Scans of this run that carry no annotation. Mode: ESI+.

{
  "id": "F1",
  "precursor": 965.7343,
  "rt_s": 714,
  "MZ": [621.235,638.226,639.301,965.733],
  "h": [64,30,31,1000]
}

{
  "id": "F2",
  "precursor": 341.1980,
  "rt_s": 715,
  "MZ": [107.060,155.117,339.125,339.186,341.199],
  "h": [62,47,48,193,1000]
}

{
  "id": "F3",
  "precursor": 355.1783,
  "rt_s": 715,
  "MZ": [159.094,161.073,209.060,223.077,231.118,237.094,310.335,337.221,353.153,355.179],
  "h": [39,60,40,49,38,43,39,33,76,1000]
}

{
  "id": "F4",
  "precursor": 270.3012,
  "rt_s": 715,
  "MZ": [97.071,100.081,102.096,186.201,187.199,226.235,227.243,228.242,254.227,270.301],
  "h": [33,41,34,232,26,285,42,24,22,1000]
}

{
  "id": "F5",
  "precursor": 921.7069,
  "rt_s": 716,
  "MZ": [309.264,310.273,539.240,629.235,647.234,921.706],
  "h": [12,11,7,5,5,1000]
}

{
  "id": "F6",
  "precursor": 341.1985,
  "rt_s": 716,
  "MZ": [109.035,131.058,161.078,204.048,205.025,339.183,341.198],
  "h": [61,48,42,69,51,177,1000]
}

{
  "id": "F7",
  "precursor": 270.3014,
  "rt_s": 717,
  "MZ": [97.071,132.963,184.184,186.200,204.039,226.235,227.239,254.230,268.248,270.301],
  "h": [25,26,28,312,21,233,33,25,66,1000]
}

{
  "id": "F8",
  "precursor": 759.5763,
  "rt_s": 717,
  "MZ": [133.076,147.090,375.247,480.307,535.321,647.450,648.459,649.474,757.623,759.577],
  "h": [14,21,41,13,23,128,67,20,63,1000]
}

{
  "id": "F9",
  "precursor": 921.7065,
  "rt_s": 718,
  "MZ": [309.265,310.275,539.241,540.236,625.225,626.224,645.275,861.532,918.676,921.707],
  "h": [20,18,19,8,9,7,9,6,7,1000]
}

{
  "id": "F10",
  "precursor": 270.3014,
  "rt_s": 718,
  "MZ": [95.055,102.095,184.186,186.201,187.204,204.046,226.237,227.239,268.247,270.301],
  "h": [34,39,48,355,25,29,281,43,43,1000]
}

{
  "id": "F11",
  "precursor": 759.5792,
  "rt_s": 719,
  "MZ": [147.089,226.934,517.309,535.321,536.333,647.452,648.452,649.462,757.583,759.578],
  "h": [7,7,10,30,10,129,54,13,14,1000]
}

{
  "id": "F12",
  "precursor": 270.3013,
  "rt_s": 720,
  "MZ": [83.051,102.096,184.184,186.201,204.038,226.236,227.244,254.229,268.249,270.302],
  "h": [35,32,33,269,30,244,42,38,25,1000]
}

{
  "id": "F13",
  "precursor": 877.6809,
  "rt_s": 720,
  "MZ": [309.270,310.272,481.222,595.316,811.462,812.470,873.718,874.715,875.600,877.680],
  "h": [11,7,7,7,16,11,7,10,15,1000]
}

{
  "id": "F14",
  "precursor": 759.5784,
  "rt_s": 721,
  "MZ": [375.243,517.308,535.322,536.329,647.450,648.456,649.455,756.623,757.634,759.578],
  "h": [7,8,37,15,146,68,15,9,17,1000]
}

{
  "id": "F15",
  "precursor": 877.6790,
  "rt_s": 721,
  "MZ": [207.979,226.933,310.266,311.275,811.470,874.771,877.680],
  "h": [7,8,10,6,15,8,1000]
}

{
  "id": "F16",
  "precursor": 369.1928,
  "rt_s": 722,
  "MZ": [179.041,197.060,282.302,302.129,309.160,325.185,367.162,367.218,369.195],
  "h": [61,58,58,59,75,68,172,85,1000]
}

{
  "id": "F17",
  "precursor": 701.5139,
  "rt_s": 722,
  "MZ": [226.934,293.123,294.126,701.513],
  "h": [45,1000,200,859]
}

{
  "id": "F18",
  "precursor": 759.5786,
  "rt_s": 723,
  "MZ": [161.110,423.190,535.323,536.326,647.450,648.458,649.458,756.610,757.637,759.579],
  "h": [10,14,43,10,121,53,19,11,20,1000]
}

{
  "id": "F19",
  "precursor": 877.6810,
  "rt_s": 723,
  "MZ": [207.979,309.268,310.268,585.264,811.463,829.517,874.609,874.696,875.641,877.681],
  "h": [11,8,18,6,13,6,8,7,6,1000]
}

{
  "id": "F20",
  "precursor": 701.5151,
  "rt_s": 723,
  "MZ": [226.935,293.124,294.127,701.515],
  "h": [41,853,175,1000]
}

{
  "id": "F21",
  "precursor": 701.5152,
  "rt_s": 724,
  "MZ": [293.124,294.126,701.514],
  "h": [1000,150,917]
}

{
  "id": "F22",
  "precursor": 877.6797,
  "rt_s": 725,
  "MZ": [207.979,225.184,226.934,811.465,812.473,831.525,874.745,875.599,875.714,877.681],
  "h": [35,19,28,112,30,30,21,33,20,1000]
}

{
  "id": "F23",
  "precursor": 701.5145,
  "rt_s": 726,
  "MZ": [226.934,293.124,294.129,701.515],
  "h": [57,1000,148,824]
}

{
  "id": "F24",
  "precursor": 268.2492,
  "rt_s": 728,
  "MZ": [83.054,100.079,158.166,184.183,186.201,187.201,226.236,227.106,227.238,268.252],
  "h": [108,90,117,149,1000,106,857,129,290,238]
}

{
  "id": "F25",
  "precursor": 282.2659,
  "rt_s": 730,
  "MZ": [69.033,80.913,83.053,86.061,95.055,97.069,165.142,240.251,241.257,282.266],
  "h": [44,43,112,42,62,82,38,1000,119,284]
}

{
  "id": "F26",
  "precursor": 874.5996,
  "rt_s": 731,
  "MZ": [120.938,207.979,667.604,668.607,689.585,690.590,787.566,788.568,811.467,874.597],
  "h": [72,1000,255,158,94,47,131,77,50,415]
}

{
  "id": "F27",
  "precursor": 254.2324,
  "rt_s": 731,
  "MZ": [81.037,83.051,95.054,109.071,128.115,156.151,210.204,212.218,213.221,254.234],
  "h": [74,110,53,77,65,76,89,1000,106,213]
}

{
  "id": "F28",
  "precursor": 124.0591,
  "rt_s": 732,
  "MZ": [62.895,82.019,83.027,84.031,106.035,107.039,108.041,109.047,122.067,124.059],
  "h": [27,25,289,27,37,59,28,44,57,1000]
}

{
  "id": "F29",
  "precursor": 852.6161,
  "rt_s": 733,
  "MZ": [85.068,158.940,184.051,226.933,362.918,378.904,428.312,667.604,668.608,669.612],
  "h": [82,61,185,256,83,93,71,1000,549,100]
}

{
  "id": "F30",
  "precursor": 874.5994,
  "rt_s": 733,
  "MZ": [120.938,207.979,226.933,667.602,668.605,686.620,689.588,787.569,788.568,874.600],
  "h": [46,1000,116,281,123,49,61,101,67,384]
}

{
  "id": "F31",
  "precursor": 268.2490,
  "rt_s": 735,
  "MZ": [69.034,83.052,86.064,148.063,156.154,186.200,224.220,226.235,227.240,268.247],
  "h": [40,66,41,59,49,298,83,1000,113,175]
}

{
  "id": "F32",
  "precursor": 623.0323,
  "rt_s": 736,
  "MZ": [393.963,413.970,415.966,455.982,475.989,477.985,540.004,541.007,558.015,623.031],
  "h": [171,90,86,138,150,294,811,98,269,1000]
}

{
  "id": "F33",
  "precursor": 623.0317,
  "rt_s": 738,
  "MZ": [393.963,413.971,415.966,455.983,475.992,477.985,540.004,541.004,558.016,623.032],
  "h": [145,101,101,149,141,275,794,102,199,1000]
}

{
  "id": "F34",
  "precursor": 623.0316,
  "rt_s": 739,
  "MZ": [393.964,413.970,415.966,455.983,475.990,477.985,540.003,541.006,558.015,623.033],
  "h": [229,132,137,166,189,379,960,98,286,1000]
}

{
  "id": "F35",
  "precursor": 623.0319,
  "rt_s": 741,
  "MZ": [393.963,413.972,415.966,455.983,475.990,477.984,540.005,541.008,558.016,623.032],
  "h": [164,111,102,144,183,283,805,101,255,1000]
}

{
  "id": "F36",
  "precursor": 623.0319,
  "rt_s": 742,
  "MZ": [393.963,413.970,415.965,455.981,475.988,477.985,540.004,541.006,558.016,623.031],
  "h": [180,123,115,159,184,322,884,101,285,1000]
}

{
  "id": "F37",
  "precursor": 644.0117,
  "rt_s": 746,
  "MZ": [214.897,230.876,232.911,262.234,266.895,280.246,325.207,339.178,500.478,644.013],
  "h": [169,99,116,83,81,88,145,102,80,1000]
}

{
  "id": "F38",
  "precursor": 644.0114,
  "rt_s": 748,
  "MZ": [214.903,248.884,250.923,266.893,325.203,339.180,341.203,500.481,518.488,644.010],
  "h": [120,124,117,145,283,159,209,140,127,1000]
}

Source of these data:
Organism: Lobophytum sp.
Instrument: maXis
Study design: Extracts of soft corals of the genus Lobophytum collected at Sabang Island were profiled by LC-MS/MS for diterpenes (cembranoids) and analysed by molecular networking.
Material: soft coral extract
Study: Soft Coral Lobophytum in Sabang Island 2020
